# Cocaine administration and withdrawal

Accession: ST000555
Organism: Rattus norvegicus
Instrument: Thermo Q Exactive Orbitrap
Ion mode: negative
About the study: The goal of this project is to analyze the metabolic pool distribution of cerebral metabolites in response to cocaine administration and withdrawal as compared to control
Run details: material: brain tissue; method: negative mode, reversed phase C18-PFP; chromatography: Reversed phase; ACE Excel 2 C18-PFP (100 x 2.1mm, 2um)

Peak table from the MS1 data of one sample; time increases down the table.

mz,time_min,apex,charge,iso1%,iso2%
675.1,2.17,8.2e3,-,-,-
769.4,2.17,7.8e3,-,-,-
998.7,2.17,7.7e3,-,-,-
888.7,2.17,6.8e3,-,-,-
346.2,2.17,6.7e3,-,-,-
719.7,2.17,6.6e3,-,-,-
979.1,2.17,6.4e3,-,-,-
330.3,2.17,5.9e3,-,-,-
97.0,2.17,5.8e3,-,-,-
834.0,2.17,5.5e3,-,-,-
635.3,2.17,2.6e4,1,35,-
827.4,2.17,2.5e4,-,-,-
559.3,2.17,2.0e4,-,-,-
383.8,2.17,1.9e4,-,-,-
859.2,2.17,1.9e4,1,65,-
339.4,2.17,1.7e4,-,-,-
445.2,2.17,1.2e4,-,-,-
249.1,2.17,1.2e4,-,-,-
301.1,2.17,1.1e4,-,-,-
655.2,2.17,1.1e4,-,-,-
695.4,2.17,9.1e3,-,-,-
631.3,2.17,8.9e3,-,-,-
374.2,2.17,7.8e3,-,-,-
887.3,2.17,7.7e3,-,-,-
673.2,2.17,7.1e3,-,-,-
467.2,2.17,7.1e3,-,-,-
385.1,2.17,7.1e3,-,-,-
405.3,2.17,7.0e3,-,-,-
527.3,2.17,6.5e3,-,-,-
849.5,2.17,6.3e3,-,-,-
350.2,2.17,6.2e3,-,-,-
915.6,2.17,6.1e3,-,-,-
667.2,2.17,5.9e3,-,-,-
403.2,2.17,5.8e3,-,-,-
661.3,2.17,5.5e3,-,-,-
977.4,2.17,5.4e3,-,-,-
700.0,2.17,5.3e3,-,-,-
551.2,2.18,2.1e4,1,42,25
631.9,2.18,9.6e3,-,-,-
582.1,2.18,9.6e3,-,-,-
654.9,2.18,9.4e3,-,-,-
324.2,2.18,9.1e3,-,-,-
904.7,2.18,8.9e3,1,73,-
771.0,2.18,8.1e3,-,-,-
660.5,2.18,7.4e3,-,-,-
520.2,2.18,7.1e3,-,-,-
652.6,2.18,7.1e3,1,55,-
817.2,2.18,6.5e3,-,-,-
741.1,2.18,6.0e3,-,-,-
336.2,2.18,5.9e3,-,-,-
325.4,2.18,5.8e3,-,-,-
516.4,2.18,5.6e3,-,-,-
878.4,2.18,5.5e3,-,-,-
868.3,2.18,5.3e3,-,-,-
957.1,2.18,5.3e3,-,-,-
241.2,2.19,2.7e4,-,-,-
260.1,2.19,1.2e4,-,-,-
505.0,2.19,8.9e3,-,-,-
963.8,2.19,8.2e3,-,-,-
753.2,2.19,7.3e3,-,-,-
962.4,2.19,7.2e3,-,-,-
444.3,2.19,7.0e3,-,-,-
694.2,2.19,6.1e3,-,-,-
464.1,2.19,5.4e3,-,-,-
926.4,2.20,1.1e4,1,31,-
265.1,2.20,9.3e3,-,-,-
420.2,2.20,1.0e4,-,-,-
288.1,2.20,7.5e3,-,-,-
830.1,2.22,2.8e4,1,29,-
712.3,2.22,2.4e4,-,-,-
735.3,2.22,1.5e4,1,60,-
654.0,2.22,1.5e4,-,-,-
378.2,2.22,1.5e4,-,-,-
297.1,2.22,1.0e4,-,-,-
454.2,2.22,8.7e3,-,-,-
720.1,2.22,7.0e3,-,-,-
755.0,2.22,6.4e3,-,-,-
876.5,2.22,5.5e3,-,-,-
416.2,2.23,3.2e4,1,29,-
830.6,2.23,1.5e4,-,-,-
584.0,2.23,9.8e3,-,-,-
737.2,2.23,9.5e3,1,24,-
574.4,2.23,8.9e3,-,-,-
772.9,2.23,8.4e3,-,-,-
719.2,2.23,8.1e3,-,-,-
392.2,2.23,7.6e3,-,-,-
396.3,2.23,7.1e3,-,-,-
794.6,2.23,6.0e3,-,-,-
841.1,2.23,5.9e3,1,80,-
651.1,2.24,2.4e4,1,21,-
458.2,2.24,1.2e4,-,-,-
461.1,2.24,1.2e4,-,-,-
217.1,2.24,6.5e3,-,-,-
730.0,2.24,6.1e3,-,-,-
358.1,2.25,2.5e4,-,-,-
414.1,2.25,1.9e4,-,-,-
605.9,2.25,1.7e4,-,-,-
607.3,2.25,1.6e4,-,-,-
717.1,2.25,1.0e4,-,-,-
380.2,2.25,7.7e3,-,-,-
525.3,2.25,5.7e3,-,-,-
608.1,2.25,3.1e4,1,30,-
367.1,2.25,1.5e4,-,-,-
783.1,2.25,1.5e4,-,-,-
782.5,2.25,1.5e4,-,-,-
941.6,2.25,5.4e3,-,-,-
455.1,2.26,1.9e4,1,23,12
521.3,2.26,1.0e4,1,32,-
271.1,2.26,7.6e3,-,-,-
704.9,2.26,6.0e3,-,-,-
282.2,2.27,1.7e4,-,-,-
411.2,2.27,9.7e3,-,-,-
285.1,2.27,7.1e3,-,-,-
498.3,2.27,6.6e3,-,-,-
750.6,2.27,5.8e3,-,-,-
352.2,2.27,5.7e3,-,-,-
712.6,2.28,2.0e4,1,42,-
720.4,2.28,8.4e3,-,-,-
592.2,2.28,6.2e3,-,-,-
723.5,2.28,5.9e3,-,-,-
900.1,2.28,5.5e3,1,69,-
851.2,2.28,5.4e3,-,-,-
423.2,2.28,3.6e4,1,25,13
784.2,2.28,2.5e4,1,42,18
450.3,2.28,2.0e4,1,29,29
354.2,2.28,1.1e4,1,22,-
516.3,2.28,6.2e3,1,54,-
397.3,2.29,1.1e4,-,-,-
862.4,2.29,1.0e4,-,-,-
806.2,2.29,8.6e3,-,-,-
192.0,2.29,8.4e3,-,-,-
384.2,2.29,6.7e3,-,-,-
188.1,2.29,6.0e3,-,-,-
908.0,2.29,5.8e3,-,-,-
931.9,2.30,8.7e3,1,55,-
807.0,2.30,7.4e3,-,-,-
193.1,2.30,7.3e3,-,-,-
639.3,2.30,5.9e3,-,-,-
190.1,2.31,6.6e3,-,-,-
550.3,2.32,1.4e4,1,53,-
299.1,2.32,9.3e3,-,-,-
827.0,2.32,7.7e3,-,-,-
417.3,2.32,7.1e3,-,-,-
287.1,2.32,6.2e3,-,-,-
258.1,2.32,3.3e4,1,19,-
616.9,2.32,2.0e4,-,-,-
358.1,2.32,1.9e4,-,-,-
233.2,2.32,1.4e4,-,-,-
658.0,2.32,1.2e4,-,-,-
398.1,2.32,8.5e3,-,-,-
376.2,2.32,7.8e3,-,-,-
253.2,2.32,6.3e3,-,-,-
836.8,2.32,5.9e3,-,-,-
679.7,2.33,7.7e3,-,-,-
265.2,2.33,5.5e3,-,-,-
668.1,2.34,6.7e3,-,-,-
694.3,2.34,5.3e3,-,-,-
477.2,2.35,2.6e4,1,33,13
715.2,2.35,8.4e3,1,53,-
373.1,2.35,1.9e4,1,27,-
666.2,2.35,8.8e3,1,33,-
248.0,2.36,2.8e4,-,-,-
816.7,2.36,1.1e4,1,25,-
204.1,2.36,8.7e3,-,-,-
972.1,2.36,6.8e3,-,-,-
718.2,2.37,1.1e4,1,65,-
330.2,2.37,9.9e3,-,-,-
877.3,2.37,8.9e3,1,26,-
272.1,2.37,8.3e3,1,30,-
971.6,2.37,8.1e3,-,-,-
310.2,2.37,6.6e3,-,-,-
395.1,2.37,5.6e3,-,-,-
326.1,2.38,1.3e4,-,-,-
468.2,2.38,1.0e4,-,-,-
394.2,2.38,7.9e3,-,-,-
765.6,2.39,3.1e4,1,30,-
801.6,2.39,1.0e4,-,-,-
383.2,2.39,9.0e3,-,-,-
325.2,2.39,8.1e3,-,-,-
222.0,2.39,7.3e3,-,-,-
249.1,2.39,7.2e3,-,-,-
269.1,2.39,3.1e4,1,21,-
466.2,2.39,1.4e4,1,27,-
458.2,2.39,1.1e4,1,30,24
648.3,2.39,8.5e3,1,45,-
624.1,2.39,7.2e3,1,63,-
911.1,2.39,7.0e3,1,52,-
889.1,2.39,6.8e3,-,-,-
572.1,2.41,2.2e4,1,28,-
463.3,2.41,1.5e4,1,26,-
370.2,2.41,1.4e4,1,37,-
802.1,2.41,6.9e3,-,-,-
873.0,2.41,5.5e3,-,-,-
260.1,2.42,2.6e4,-,-,-
729.1,2.42,1.2e4,-,-,-
583.0,2.42,9.0e3,-,-,-
862.0,2.42,8.2e3,-,-,-
919.4,2.42,6.2e3,-,-,-
792.6,2.43,1.0e4,-,-,-
327.1,2.43,8.5e3,-,-,-
165.0,2.43,8.2e3,-,-,-
314.2,2.43,7.1e3,-,-,-
793.9,2.43,6.5e3,-,-,-
192.1,2.43,1.8e4,1,19,-
919.9,2.43,1.1e4,-,-,-
288.2,2.43,8.6e3,-,-,-
261.1,2.44,1.0e4,-,-,-
580.2,2.44,7.5e3,-,-,-
253.1,2.44,6.1e3,-,-,-
912.3,2.44,5.9e3,-,-,-
275.2,2.45,1.7e4,-,-,-
880.2,2.45,1.3e4,1,44,-
506.2,2.45,6.9e3,-,-,-
879.7,2.46,2.4e4,-,-,-
227.2,2.46,1.1e4,-,-,-
576.3,2.47,7.7e3,-,-,-
468.1,2.47,6.3e3,-,-,-
578.3,2.47,6.2e3,1,57,-
457.1,2.47,5.6e3,-,-,-
446.2,2.47,1.7e4,1,24,13
273.1,2.47,1.2e4,-,-,-
417.3,2.47,1.0e4,-,-,-
914.9,2.48,1.0e4,-,-,-
297.1,2.48,9.4e3,-,-,-
657.3,2.48,5.6e3,-,-,-
410.0,2.49,1.5e4,1,23,-
363.1,2.50,1.2e4,1,20,-
402.1,2.50,1.1e4,1,28,-
690.2,2.50,1.0e4,1,31,-
351.1,2.51,1.6e4,1,26,-
245.2,2.51,1.0e4,-,-,-
280.1,2.51,8.8e3,-,-,-
450.3,2.51,7.7e3,-,-,-
885.1,2.51,2.6e4,1,17,18
912.7,2.51,2.0e4,1,44,-
895.4,2.51,7.6e3,-,-,-
515.2,2.51,6.2e3,1,54,-
924.1,2.51,6.2e3,1,67,-
864.9,2.51,5.5e3,1,56,-
954.3,2.52,2.0e4,-,-,-
126.1,2.52,1.4e4,-,-,-
370.2,2.52,7.0e3,-,-,-
883.5,2.52,6.7e3,-,-,-
923.5,2.52,6.5e3,-,-,-
975.3,2.52,5.4e3,-,-,-
833.6,2.53,1.5e4,1,77,-
955.0,2.53,7.9e3,-,-,-
862.6,2.53,6.9e3,-,-,-
144.0,2.54,2.1e4,-,-,-
221.1,2.54,1.6e4,-,-,-
661.4,2.54,1.1e4,1,33,-
214.1,2.54,7.8e3,-,-,-
549.2,2.54,6.7e3,-,-,-
462.2,2.55,7.6e3,-,-,-
578.2,2.55,7.0e3,1,49,-
427.2,2.55,7.3e3,-,-,-
914.9,2.55,6.8e3,-,-,-
576.2,2.56,1.9e4,1,34,-
915.9,2.56,1.1e4,1,44,-
389.2,2.56,1.0e4,-,-,-
215.1,2.57,1.4e4,1,16,-
990.3,2.57,1.0e4,1,38,-
762.1,2.57,6.0e3,-,-,-
728.8,2.58,1.1e4,-,-,-
259.1,2.58,6.9e3,-,-,-
990.7,2.58,6.3e3,-,-,-
265.2,2.58,6.3e3,-,-,-
485.4,2.58,5.7e3,-,-,-
748.5,2.58,5.5e3,-,-,-
486.2,2.59,1.0e4,-,-,-
478.2,2.59,8.3e3,-,-,-
873.2,2.59,5.3e3,-,-,-
851.2,2.59,1.4e4,1,50,28
454.1,2.59,5.9e3,-,-,-
436.2,2.60,2.3e4,1,25,-
829.1,2.60,2.1e4,1,50,26
512.1,2.60,8.8e3,1,32,-
839.3,2.60,7.1e3,-,-,-
840.1,2.60,6.5e3,1,75,-
271.2,2.61,1.5e4,1,22,-
477.2,2.61,5.6e3,-,-,-
869.8,2.63,1.2e4,-,-,-
288.1,2.63,1.1e4,1,17,-
123.1,2.63,7.9e3,-,-,-
572.1,2.63,5.4e3,-,-,-
751.1,2.63,3.3e4,1,27,-
194.1,2.63,2.9e4,-,-,-
755.1,2.63,2.7e4,1,29,-
803.4,2.63,9.1e3,1,76,-
801.1,2.63,7.5e3,1,43,-
500.4,2.63,6.9e3,-,-,-
870.2,2.63,6.6e3,-,-,-
287.0,2.63,6.4e3,-,-,-
766.6,2.63,5.6e3,-,-,-
411.1,2.64,1.7e4,1,19,-
556.2,2.64,5.6e3,1,45,-
762.6,2.64,5.3e3,-,-,-
768.0,2.64,5.3e3,-,-,-
501.3,2.65,6.9e3,-,-,-
892.5,2.65,6.5e3,1,52,-
813.8,2.65,6.3e3,-,-,-
886.7,2.66,3.4e4,1,43,13
897.5,2.66,1.1e4,-,-,-
973.0,2.67,6.1e3,1,62,-
271.2,2.68,1.2e4,1,17,-
229.2,2.68,1.1e4,-,-,-
562.2,2.69,1.2e4,1,48,26
932.4,2.69,1.1e4,-,-,-
399.3,2.69,6.7e3,-,-,-
571.1,2.70,1.3e4,1,39,-
944.0,2.70,1.1e4,-,-,-
933.4,2.70,1.0e4,1,35,-
373.2,2.70,9.6e3,1,30,-
875.7,2.70,9.5e3,1,31,-
875.0,2.70,8.0e3,-,-,-
761.4,2.70,5.5e3,-,-,-
571.4,2.70,1.7e4,1,30,-
916.8,2.70,1.4e4,1,51,-
471.3,2.70,9.3e3,1,33,-
522.2,2.70,7.2e3,-,-,-
800.4,2.72,2.4e4,-,-,-
814.3,2.72,2.1e4,-,-,-
222.7,2.72,1.6e4,-,-,-
207.0,2.72,1.4e4,-,-,-
824.2,2.72,1.1e4,-,-,-
860.5,2.72,7.9e3,1,88,-
846.3,2.72,7.9e3,-,-,-
462.2,2.72,5.9e3,-,-,-
837.2,2.73,2.6e4,1,47,-
588.0,2.73,1.9e4,1,42,14
851.1,2.73,1.6e4,1,70,-
355.2,2.73,1.2e4,1,37,12
304.1,2.73,1.2e4,-,-,-
839.1,2.73,9.1e3,-,-,-
206.5,2.73,9.1e3,-,-,-
338.2,2.73,7.2e3,-,-,-
511.7,2.73,6.2e3,-,-,-
436.2,2.74,2.4e4,1,27,-
378.1,2.74,3.1e4,1,26,-
242.2,2.74,2.1e4,1,19,10
229.2,2.75,2.5e4,-,-,-
380.2,2.75,2.1e4,1,28,9
467.2,2.75,1.3e4,-,-,-
780.3,2.75,1.2e4,1,74,-
780.6,2.76,2.4e4,1,26,-
922.3,2.76,2.1e4,1,48,-
230.2,2.76,1.5e4,-,-,-
759.8,2.76,1.3e4,1,69,-
520.2,2.76,1.2e4,-,-,-
631.3,2.76,8.3e3,-,-,-
800.2,2.77,2.4e4,-,-,-
359.2,2.77,2.3e4,-,-,-
845.1,2.77,1.4e4,1,62,-
498.0,2.77,1.2e4,1,35,29
793.3,2.77,7.7e3,1,72,-
782.3,2.77,7.5e3,-,-,-
786.4,2.77,5.9e3,1,65,-
712.1,2.77,5.6e3,1,66,-
969.3,2.77,1.0e4,-,-,-
425.3,2.77,9.6e3,-,-,-
281.3,2.77,7.4e3,-,-,-
921.1,2.77,5.3e3,-,-,-
968.6,2.78,5.6e3,-,-,-
305.1,2.79,1.2e4,1,18,-
911.6,2.79,8.2e3,-,-,-
736.2,2.80,1.1e4,-,-,-
388.2,2.80,5.8e3,-,-,-
265.2,2.80,2.9e4,1,15,-
410.2,2.80,2.9e4,1,23,8
931.4,2.80,1.3e4,1,53,29
413.4,2.80,1.1e4,-,-,-
862.1,2.80,1.0e4,1,54,-
971.0,2.81,5.7e3,-,-,-
738.8,2.82,3.0e4,-,-,-
263.1,2.82,1.8e4,1,31,-
379.2,2.82,1.7e4,-,-,-
574.2,2.82,1.0e4,-,-,-
359.2,2.83,3.4e4,-,-,-
750.6,2.83,1.1e4,1,75,25
381.2,2.83,9.5e3,1,37,-
996.6,2.83,8.9e3,-,-,-
492.5,2.83,8.8e3,-,-,-
997.2,2.83,8.7e3,-,-,-
760.9,2.83,8.5e3,-,-,-
606.8,2.83,5.4e3,-,-,-
750.0,2.84,1.9e4,-,-,-
522.1,2.84,1.4e4,-,-,-
515.3,2.84,1.3e4,-,-,-
953.5,2.84,8.9e3,-,-,-
524.2,2.84,6.7e3,-,-,-
809.9,2.84,6.1e3,-,-,-
737.3,2.84,5.3e3,-,-,-
206.0,2.85,2.1e4,1,21,-
939.4,2.85,1.1e4,1,60,-
354.2,2.85,7.3e3,-,-,-
699.1,2.86,2.3e4,1,33,18
721.1,2.86,9.2e3,-,-,-
853.3,2.86,8.8e3,-,-,-
340.3,2.87,2.5e4,1,23,-
465.2,2.87,2.1e4,-,-,-
